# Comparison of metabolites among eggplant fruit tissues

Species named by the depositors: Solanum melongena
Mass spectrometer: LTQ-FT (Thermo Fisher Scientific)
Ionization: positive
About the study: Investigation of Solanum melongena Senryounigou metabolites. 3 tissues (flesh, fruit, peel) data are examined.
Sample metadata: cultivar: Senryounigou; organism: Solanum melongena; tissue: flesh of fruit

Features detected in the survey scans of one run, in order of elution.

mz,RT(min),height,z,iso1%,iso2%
266.237,33.82,8.6e2,-,-,-
378.016,33.86,2.0e3,-,-,-
266.228,33.86,1.6e3,-,-,-
266.225,33.86,1.4e3,-,-,-
294.264,33.86,1.2e3,-,-,-
266.236,33.86,1.2e3,-,-,-
266.223,33.86,1.2e3,-,-,-
1104.711,33.86,1.1e3,-,-,-
249.201,33.86,8.8e2,-,-,-
665.288,33.95,2.2e3,1,41,-
625.295,33.95,6.6e2,-,-,-
376.019,34.00,1.9e3,-,-,-
665.303,34.00,1.6e3,-,-,-
382.029,34.00,1.3e3,-,-,-
665.258,34.00,1.2e3,-,-,-
1120.697,34.00,9.0e2,-,-,-
682.362,34.00,7.5e2,-,-,-
609.321,34.00,7.2e2,-,-,-
665.349,34.04,1.3e3,1,54,-
304.646,34.04,6.0e2,-,-,-
811.330,34.04,4.9e2,-,-,-
1139.741,34.09,1.0e3,-,-,-
610.299,34.09,8.4e2,-,-,-
743.508,34.09,8.0e2,-,-,-
469.363,34.09,5.4e2,-,-,-
1103.758,34.14,8.1e2,-,-,-
188.017,34.18,8.4e2,-,-,-
1123.812,34.18,7.5e2,-,-,-
1120.639,34.18,7.4e2,-,-,-
235.169,34.18,5.4e2,-,-,-
378.016,34.23,2.1e3,-,-,-
1118.639,34.23,1.8e3,-,-,-
1119.602,34.23,9.8e2,-,-,-
1132.827,34.27,7.6e2,-,-,-
391.292,34.27,6.3e2,-,-,-
188.018,34.27,5.9e2,-,-,-
540.959,34.27,5.4e2,-,-,-
469.280,34.32,2.0e3,-,-,-
376.019,34.32,1.8e3,-,-,-
379.030,34.32,8.8e2,-,-,-
551.833,34.32,7.5e2,-,-,-
235.176,34.37,2.4e3,-,-,-
309.998,34.37,7.8e2,-,-,-
610.247,34.37,7.2e2,-,-,-
712.500,34.41,1.0e3,-,-,-
1124.737,34.46,1.1e3,-,-,-
1119.696,34.51,2.7e3,-,-,-
810.392,34.51,1.5e3,-,-,-
811.463,34.51,9.5e2,-,-,-
609.332,34.51,7.6e2,-,-,-
378.016,34.55,2.0e3,-,-,-
552.356,34.55,8.6e2,-,-,-
811.443,34.55,8.2e2,-,-,-
540.626,34.55,7.2e2,-,-,-
810.481,34.55,5.6e2,-,-,-
1119.645,34.65,1.3e3,-,-,-
405.448,34.65,7.0e2,-,-,-
378.016,34.69,2.0e3,-,-,-
249.206,34.69,1.4e3,-,-,-
1139.614,34.69,1.4e3,-,-,-
540.928,34.69,8.2e2,-,-,-
709.481,34.73,1.1e3,-,-,-
760.513,34.73,9.7e2,-,-,-
1102.582,34.73,9.2e2,-,-,-
610.259,34.78,1.6e3,-,-,-
308.001,34.78,1.2e3,-,-,-
198.185,34.78,9.6e2,-,-,-
738.508,34.78,9.5e2,-,-,-
304.647,34.82,7.4e2,-,-,-
117.589,34.82,6.5e2,-,-,-
236.180,34.82,5.6e2,-,-,-
647.307,34.87,1.5e3,-,-,-
743.509,34.87,9.7e2,-,-,-
1119.636,34.87,7.8e2,-,-,-
379.031,34.87,6.8e2,-,-,-
1124.710,34.91,1.9e3,-,-,-
1119.780,34.91,1.5e3,1,52,-
834.522,34.91,1.4e3,-,-,-
810.327,34.91,1.3e3,-,-,-
470.358,34.91,1.3e3,-,-,-
1121.732,34.91,1.2e3,-,-,-
380.012,34.91,7.0e2,-,-,-
405.203,34.91,6.7e2,-,-,-
117.590,34.96,7.8e2,-,-,-
1140.744,34.96,5.8e2,-,-,-
378.015,35.01,1.9e3,-,-,-
810.895,35.01,1.5e3,-,-,-
1132.655,35.01,7.6e2,-,-,-
1494.462,35.05,1.1e3,-,-,-
1142.662,35.05,9.1e2,-,-,-
1140.615,35.05,8.6e2,-,-,-
609.268,35.09,2.1e3,-,-,-
238.129,35.09,1.6e3,-,-,-
238.139,35.09,1.3e3,-,-,-
1118.598,35.09,1.0e3,-,-,-
609.320,35.09,9.8e2,-,-,-
1118.553,35.09,9.7e2,-,-,-
540.634,35.09,5.6e2,-,-,-
810.394,35.13,1.4e3,-,-,-
1102.538,35.13,1.3e3,-,-,-
1103.756,35.13,8.5e2,-,-,-
380.018,35.13,6.1e2,-,-,-
1132.790,35.17,9.2e2,-,-,-
1118.773,35.20,2.4e3,-,-,-
811.375,35.20,1.1e3,-,-,-
677.317,35.25,2.0e3,-,-,-
266.232,35.25,2.0e3,-,-,-
609.243,35.25,1.5e3,-,-,-
1120.698,35.25,9.3e2,-,-,-
612.288,35.25,8.0e2,-,-,-
376.010,35.25,5.5e2,-,-,-
577.278,35.29,2.8e3,-,-,-
595.263,35.29,1.3e3,-,-,-
1119.556,35.29,9.9e2,-,-,-
117.590,35.29,7.5e2,-,-,-
685.450,35.29,6.4e2,-,-,-
595.304,35.34,1.2e3,-,-,-
1118.851,35.34,1.2e3,-,-,-
324.207,35.34,8.0e2,-,-,-
1124.778,35.38,8.2e2,-,-,-
811.443,35.43,9.6e2,-,-,-
378.016,35.47,2.2e3,-,-,-
249.206,35.47,1.3e3,-,-,-
778.539,35.52,1.1e3,-,-,-
1118.898,35.52,7.5e2,-,-,-
625.291,35.57,5.7e2,-,-,-
376.019,35.62,2.1e3,-,-,-
609.267,35.62,1.8e3,-,-,-
1124.556,35.62,8.0e2,-,-,-
304.648,35.62,7.4e2,-,-,-
1104.708,35.71,1.3e3,-,-,-
1124.738,35.71,1.1e3,-,-,-
1140.704,35.71,9.1e2,-,-,-
378.050,35.71,8.1e2,-,-,-
714.439,35.71,8.0e2,-,-,-
379.044,35.71,8.0e2,-,-,-
405.454,35.71,6.7e2,-,-,-
714.528,35.71,6.5e2,-,-,-
686.450,35.71,6.4e2,-,-,-
476.254,35.71,5.8e2,-,-,-
476.262,35.76,1.9e3,-,-,-
376.064,35.76,5.0e2,-,-,-
378.055,35.76,4.8e2,-,-,-
405.197,35.80,8.6e2,-,-,-
1140.744,35.80,7.3e2,-,-,-
189.015,35.80,6.5e2,-,-,-
1120.696,35.84,9.8e2,-,-,-
470.357,35.84,9.5e2,-,-,-
610.310,35.84,8.8e2,-,-,-
469.363,35.84,6.1e2,-,-,-
722.483,35.89,1.6e3,-,-,-
376.053,35.89,1.1e3,-,-,-
469.342,35.89,6.9e2,-,-,-
377.036,35.89,6.3e2,-,-,-
679.422,35.93,1.3e3,-,-,-
626.280,35.93,1.1e3,-,-,-
610.234,35.93,8.7e2,-,-,-
1132.833,35.93,7.9e2,1,97,-
377.021,35.93,6.6e2,-,-,-
679.359,35.98,2.4e3,1,50,-
1118.858,35.98,8.2e2,-,-,-
391.274,35.98,4.6e2,-,-,-
378.016,36.02,2.0e3,-,-,-
188.017,36.02,1.1e3,-,-,-
405.203,36.02,7.7e2,-,-,-
716.514,36.02,6.3e2,-,-,-
1133.658,36.07,5.7e2,-,-,-
722.488,36.11,1.2e3,-,-,-
1103.750,36.11,1.1e3,-,-,-
810.897,36.16,1.4e3,-,-,-
1119.852,36.16,6.9e2,-,-,-
551.853,36.21,2.3e3,-,-,-
1139.698,36.21,1.2e3,-,-,-
685.449,36.21,9.2e2,-,-,-
551.342,36.21,8.1e2,-,-,-
1123.811,36.21,8.0e2,-,-,-
810.350,36.25,1.5e3,-,-,-
1101.826,36.25,1.0e3,-,-,-
198.185,36.25,1.0e3,-,-,-
378.015,36.30,2.2e3,-,-,-
609.267,36.30,2.2e3,-,-,-
850.544,36.30,1.4e3,-,-,-
778.540,36.30,1.3e3,-,-,-
540.593,36.30,9.2e2,-,-,-
1118.774,36.34,2.2e3,-,-,-
541.615,36.39,1.0e3,-,-,-
309.998,36.39,9.5e2,-,-,-
571.473,36.44,1.2e3,-,-,-
552.355,36.44,1.1e3,-,-,-
379.044,36.44,7.1e2,-,-,-
249.206,36.48,1.6e3,-,-,-
1101.535,36.48,1.4e3,-,-,-
573.488,36.48,9.2e2,-,-,-
1132.791,36.48,9.0e2,-,-,-
609.319,36.48,8.5e2,-,-,-
198.186,36.48,8.5e2,-,-,-
378.007,36.48,4.8e2,-,-,-
703.511,36.52,1.8e3,-,-,-
1123.594,36.52,1.3e3,-,-,-
1124.773,36.52,9.5e2,-,-,-
610.299,36.52,9.3e2,-,-,-
610.235,36.52,8.9e2,-,-,-
851.547,36.52,8.0e2,-,-,-
1119.645,36.57,1.0e3,-,-,-
550.829,36.57,4.6e2,-,-,-
378.016,36.61,2.0e3,-,-,-
377.045,36.61,8.0e2,-,-,-
469.354,36.66,2.6e3,-,-,-
680.336,36.66,2.5e3,-,-,-
743.509,36.66,1.0e3,-,-,-
746.505,36.66,9.7e2,-,-,-
1132.834,36.66,7.4e2,-,-,-
405.203,36.71,7.6e2,-,-,-
625.247,36.71,7.3e2,-,-,-
696.359,36.75,2.1e3,1,47,-
376.019,36.75,2.1e3,-,-,-
1118.629,36.75,1.5e3,-,-,-
696.417,36.75,1.4e3,-,-,-
551.352,36.80,2.7e3,-,-,-
376.011,36.80,6.7e2,-,-,-
1139.527,36.80,6.3e2,-,-,-
679.301,36.80,5.7e2,-,-,-
405.455,36.80,5.5e2,-,-,-
189.015,36.80,4.8e2,-,-,-
235.192,36.85,5.2e2,-,-,-
728.523,36.94,2.3e3,-,-,-
1124.737,36.94,1.4e3,-,-,-
308.001,36.94,1.2e3,-,-,-
1121.730,36.94,1.1e3,-,-,-
1124.780,36.94,1.1e3,-,-,-
1102.538,36.94,1.0e3,-,-,-
714.542,36.94,9.2e2,-,-,-
405.448,36.94,8.5e2,-,-,-
311.222,36.98,1.8e3,-,-,-
679.349,36.98,6.9e2,-,-,-
702.474,36.98,6.2e2,-,-,-
391.284,37.03,2.5e3,-,-,-
188.017,37.03,1.1e3,-,-,-
760.512,37.03,1.1e3,-,-,-
1102.830,37.03,4.5e2,-,-,-
236.186,37.08,9.1e2,-,-,-
376.053,37.08,8.8e2,-,-,-
378.016,37.12,2.0e3,-,-,-
714.474,37.12,1.2e3,-,-,-
610.309,37.12,7.3e2,-,-,-
304.642,37.16,1.1e3,-,-,-
1132.789,37.21,1.5e3,-,-,-
380.012,37.24,7.2e2,-,-,-
259.167,37.28,2.7e3,-,-,-
830.610,37.28,1.6e3,-,-,-
378.045,37.28,1.4e3,-,-,-
1124.515,37.28,1.2e3,-,-,-
518.405,37.28,1.0e3,-,-,-
172.776,37.28,1.0e3,-,-,-
380.027,37.28,9.9e2,-,-,-
259.659,37.31,2.5e3,-,-,-
259.151,37.31,2.3e3,-,-,-
259.153,37.31,2.1e3,-,-,-
259.149,37.31,2.0e3,-,-,-
1035.571,37.31,1.6e3,1,61,-
1126.599,37.31,1.6e3,-,-,-
626.279,37.31,8.7e2,-,-,-
518.359,37.35,2.9e3,1,34,-
518.272,37.35,2.3e3,-,-,-
376.032,37.35,1.8e3,-,-,-
518.265,37.35,1.8e3,-,-,-
1104.706,37.35,1.5e3,-,-,-
236.179,37.35,8.5e2,-,-,-
259.168,37.38,2.0e3,-,-,-
1147.759,37.38,1.5e3,-,-,-
518.379,37.38,1.3e3,-,-,-
332.271,37.38,1.0e3,-,-,-
172.769,37.38,8.1e2,-,-,-
1102.617,37.42,1.5e3,-,-,-
1118.847,37.42,1.3e3,-,-,-
332.287,37.42,1.3e3,-,-,-
379.038,37.46,2.9e3,-,-,-
378.015,37.46,1.8e3,-,-,-
739.511,37.46,1.5e3,-,-,-
811.375,37.46,1.3e3,-,-,-
1102.539,37.46,1.3e3,-,-,-
376.019,37.50,2.1e3,-,-,-
810.329,37.50,1.2e3,-,-,-
551.854,37.54,1.6e3,-,-,-
332.273,37.54,1.4e3,-,-,-
382.029,37.54,1.2e3,-,-,-
743.472,37.54,9.6e2,-,-,-
1140.616,37.57,1.5e3,-,-,-
1140.707,37.57,1.4e3,-,-,-
332.284,37.57,1.3e3,-,-,-
380.042,37.57,1.2e3,-,-,-
810.852,37.57,1.1e3,-,-,-
1124.593,37.57,8.8e2,-,-,-
1118.642,37.61,2.1e3,-,-,-
1101.616,37.61,2.0e3,-,-,-
1142.657,37.61,1.6e3,-,-,-
304.638,37.61,1.4e3,-,-,-
573.489,37.61,1.4e3,-,-,-
478.190,37.61,1.2e3,-,-,-
1118.552,37.61,1.1e3,-,-,-
239.139,37.64,2.9e3,-,-,-
1132.675,37.64,2.7e3,-,-,-
239.153,37.64,2.2e3,2,49,-
304.641,37.64,1.9e3,-,-,-
266.232,37.64,1.8e3,-,-,-
378.044,37.64,1.7e3,-,-,-
159.428,37.64,1.7e3,-,-,-
559.354,37.64,1.4e3,-,-,-
159.425,37.64,1.1e3,-,-,-
376.054,37.64,9.9e2,-,-,-
235.167,37.64,6.5e2,-,-,-
609.267,37.68,2.5e3,-,-,-
239.151,37.68,2.5e3,2,45,-
159.428,37.68,2.4e3,-,-,-
1049.560,37.68,2.2e3,-,-,-
1086.567,37.68,1.8e3,-,-,-
308.001,37.68,1.3e3,-,-,-
715.483,37.68,1.1e3,-,-,-
1118.861,37.68,1.1e3,-,-,-
1118.601,37.68,1.0e3,-,-,-
1124.773,37.68,8.4e2,-,-,-
1119.778,37.71,2.1e3,-,-,-
1162.767,37.71,1.5e3,-,-,-
609.229,37.71,1.5e3,-,-,-
478.346,37.71,1.3e3,-,-,-
159.431,37.71,1.3e3,-,-,-
610.247,37.71,7.1e2,-,-,-
379.030,37.79,7.4e2,-,-,-
714.527,37.83,1.6e3,-,-,-
1140.562,37.83,1.5e3,-,-,-
810.393,37.83,1.4e3,-,-,-
1125.713,37.83,1.1e3,-,-,-
469.354,37.87,2.6e3,1,31,-
679.333,37.87,1.7e3,-,-,-
1101.638,37.91,1.4e3,-,-,-
1123.765,37.91,1.3e3,-,-,-
522.293,37.91,1.3e3,-,-,-
810.327,37.91,1.1e3,-,-,-
743.509,37.91,1.0e3,-,-,-
523.297,37.91,9.7e2,-,-,-
309.998,37.91,8.8e2,-,-,-
117.589,37.91,7.3e2,-,-,-
522.264,37.96,1.8e3,-,-,-
810.894,37.96,1.1e3,-,-,-
1126.695,37.96,1.1e3,-,-,-
1125.741,37.96,6.8e2,-,-,-
1494.454,38.00,1.1e3,-,-,-
714.457,38.00,1.0e3,-,-,-
188.018,38.00,8.5e2,-,-,-
378.051,38.00,8.1e2,-,-,-
540.959,38.00,7.7e2,-,-,-
1123.815,38.00,6.8e2,-,-,-
726.507,38.05,8.6e2,-,-,-
811.375,38.05,7.8e2,-,-,-
610.233,38.05,6.4e2,-,-,-
1139.567,38.09,1.1e3,-,-,-
518.287,38.13,2.1e3,-,-,-
259.160,38.13,2.0e3,-,-,-
518.297,38.13,1.9e3,-,-,-
810.349,38.13,1.1e3,-,-,-
1123.864,38.13,5.9e2,-,-,-
1118.775,38.17,2.4e3,-,-,-
519.338,38.17,1.8e3,-,-,-
573.488,38.17,1.5e3,-,-,-
259.158,38.17,1.3e3,-,-,-
685.446,38.17,8.9e2,-,-,-
378.009,38.17,6.5e2,-,-,-
515.340,38.21,1.7e3,-,-,-
532.329,38.21,1.7e3,-,-,-
1132.653,38.21,1.2e3,-,-,-
559.353,38.21,9.4e2,-,-,-
376.019,38.25,2.0e3,-,-,-
1146.755,38.25,1.9e3,-,-,-
391.290,38.25,6.7e2,-,-,-
571.472,38.34,1.4e3,-,-,-
1133.707,38.34,1.3e3,-,-,-
738.437,38.34,8.4e2,-,-,-
810.393,38.38,1.1e3,-,-,-
380.027,38.38,1.0e3,-,-,-
198.185,38.38,8.2e2,-,-,-
1118.643,38.42,1.7e3,1,65,-
1120.697,38.42,1.3e3,-,-,-
1104.706,38.42,1.3e3,-,-,-
715.492,38.42,1.1e3,-,-,-
597.330,38.42,1.0e3,-,-,-
579.308,38.42,6.9e2,-,-,-
239.143,38.46,2.7e3,-,-,-
597.280,38.46,2.1e3,-,-,-
609.267,38.46,2.0e3,1,33,-
239.145,38.46,1.9e3,-,-,-
597.319,38.46,1.8e3,-,-,-
1494.463,38.46,1.4e3,-,-,-
478.325,38.46,1.3e3,-,-,-
1132.611,38.46,7.5e2,-,-,-
579.272,38.46,6.3e2,-,-,-
551.854,38.50,1.9e3,-,-,-
597.289,38.50,1.3e3,-,-,-
559.343,38.50,9.5e2,-,-,-
811.353,38.50,8.0e2,-,-,-
1119.693,38.54,2.6e3,-,-,-
